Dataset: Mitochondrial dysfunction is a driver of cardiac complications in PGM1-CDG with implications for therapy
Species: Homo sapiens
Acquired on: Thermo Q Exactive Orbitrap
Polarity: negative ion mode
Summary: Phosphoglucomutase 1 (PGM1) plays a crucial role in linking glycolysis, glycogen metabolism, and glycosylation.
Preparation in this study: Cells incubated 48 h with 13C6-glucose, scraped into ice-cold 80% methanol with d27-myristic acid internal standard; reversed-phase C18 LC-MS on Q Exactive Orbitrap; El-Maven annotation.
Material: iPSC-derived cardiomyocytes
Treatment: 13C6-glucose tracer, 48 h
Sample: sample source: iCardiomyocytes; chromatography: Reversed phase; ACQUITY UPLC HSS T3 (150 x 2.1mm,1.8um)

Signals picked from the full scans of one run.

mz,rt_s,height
116.928,46,4.9e6
87.045,47,1.2e7
101.061,47,2.0e6
100.934,48,7.2e6
233.867,48,6.3e6
117.929,48,5.5e6
132.924,48,4.2e6
232.869,48,4.1e6
99.926,48,3.0e6
114.934,48,2.5e6
131.944,48,1.9e6
113.926,48,1.9e6
234.865,48,1.4e6
230.869,48,8.6e5
128.950,48,7.6e5
158.939,48,1.0e7
216.854,48,1.7e6
159.939,49,1.2e6
156.945,49,5.6e5
235.969,49,5.2e5
174.934,49,1.2e6
87.045,50,9.0e6
141.017,53,1.0e7
155.002,53,1.4e6
72.009,53,6.5e5
235.977,55,1.7e6
187.010,55,3.4e6
232.975,55,3.2e6
377.985,55,1.9e6
376.987,55,1.6e6
291.988,55,9.2e5
236.992,55,7.2e5
378.982,55,5.1e5
258.940,55,4.6e5
188.011,55,4.3e5
156.013,56,5.4e6
202.026,56,3.4e6
335.974,56,1.3e6
343.036,56,8.9e5
363.969,56,4.8e5
